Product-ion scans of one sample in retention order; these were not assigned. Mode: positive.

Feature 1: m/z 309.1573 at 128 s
129.0251:578 146.0354:84 151.0380:237 173.0520:200 181.0498:583 182.0513:89 188.0469:68 225.0755:652 231.0636:426 232.0714:82 260.0683:134 275.0919:999 276.0963:253 280.1239:162

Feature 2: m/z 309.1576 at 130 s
104.1078:96 129.0248:646 146.0357:150 151.0379:361 169.0544:93 173.0522:347 181.0491:677 225.0759:720 226.0780:170 231.0645:394 260.0685:178 261.0735:111 275.0913:999 276.0928:213

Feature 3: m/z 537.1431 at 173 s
129.0978:45 187.0092:52 205.0171:432 206.0201:74 223.0275:999 224.0307:161 241.0377:799 242.0402:165 259.0490:161 371.0801:337 372.0808:68 389.0912:242 390.0963:56 475.1491:69

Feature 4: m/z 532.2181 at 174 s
215.1384:51 245.1046:30 265.0871:37 275.0903:110 293.0849:45 297.1117:33 325.1095:50 342.1071:64 357.1299:32 473.0818:35 473.1448:999 474.1494:249 475.1462:40 532.2162:109

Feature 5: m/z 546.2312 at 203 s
86.0981:51 103.0398:57 201.1255:48 225.0728:132 333.0973:185 383.1145:109 411.1094:142 427.1354:70 429.1168:46 455.1348:46 487.1608:999 488.1613:253 489.1629:68 546.2325:163

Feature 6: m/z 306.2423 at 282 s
80.0497:187 306.2424:999

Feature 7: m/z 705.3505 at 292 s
455.1802:427 456.1875:429 457.1959:301 564.2717:156 578.2477:417 579.2493:211 580.2659:999 581.2668:463 582.2794:834 583.2831:181 593.3425:178 595.3486:154 703.3309:164 705.3502:555

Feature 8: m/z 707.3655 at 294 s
290.1024:74 344.1716:61 439.1898:74 455.1823:324 456.1875:274 457.1951:159 565.2790:55 580.2661:999 581.2713:285 582.2778:372 583.2826:98 595.3492:58 705.3492:550 707.3646:815

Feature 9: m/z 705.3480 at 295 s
290.1018:185 292.1201:98 344.1715:86 455.1802:306 456.1878:368 457.1944:207 580.2668:999 581.2648:356 582.2781:282 583.2821:122 593.3344:141 595.3465:98 644.0128:81 705.3474:501

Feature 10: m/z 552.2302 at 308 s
395.2259:493 396.2303:105 413.2375:999 414.2426:268 431.2482:284 432.2512:129 449.2614:131 493.1928:800 494.1988:222 511.2041:852 512.2058:256 529.2152:874 530.2134:184 547.2255:166

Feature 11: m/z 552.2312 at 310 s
395.2255:362 396.2272:190 413.2357:670 414.2389:250 431.2485:337 432.2508:88 449.2609:85 493.1941:663 494.1940:145 511.2036:665 512.2083:239 529.2156:999 530.2167:184 547.2297:86

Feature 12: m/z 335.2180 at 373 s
118.0848:473 125.9853:509 143.9970:523 159.9688:999 173.0784:411 194.1166:649 229.9951:606 246.1451:823 281.2469:584 282.2780:772 299.1832:408 299.2592:669 300.2871:639 316.1902:622

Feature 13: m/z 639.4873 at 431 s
321.2148:133 322.2151:36 339.2209:901 340.2226:168 342.2106:24 357.2308:999 358.2338:189 375.2433:282 376.2381:39 639.4872:227

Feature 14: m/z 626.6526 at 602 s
190.9019:144 455.9907:42 456.9872:43 476.9991:40 477.9954:76 478.9894:39 479.9993:54 541.0096:128 542.0132:73 559.0217:57 622.0342:52 623.0327:999 624.0351:744 625.0359:102

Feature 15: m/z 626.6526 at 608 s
190.9005:61 289.9468:46 331.9512:34 394.9679:32 478.9861:39 540.0117:46 541.0102:172 542.0027:78 559.0239:53 560.0248:43 622.0244:61 623.0323:999 624.0343:656 625.0333:70

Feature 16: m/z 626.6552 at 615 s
190.9000:85 394.9756:54 415.9673:50 476.9943:47 478.9926:59 540.0067:56 541.0133:131 542.0177:79 559.0256:50 560.0269:49 622.0312:47 623.0292:999 624.0326:736 625.0374:89

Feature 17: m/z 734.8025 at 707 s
90.9763:204 158.9625:375 226.9512:999 227.9533:55 294.9408:119 362.9276:103 430.9135:56

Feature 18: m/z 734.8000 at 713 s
90.9762:90 158.9631:378 226.9511:999 294.9395:124 362.9250:121 430.9107:50

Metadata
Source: Homo sapiens
Acquired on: impact
Run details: material: feces; clinical group: Crohn's disease; treatment: surgery (ileocolonic resection or colectomy)
Title: SEED Grants - IBD Fecal
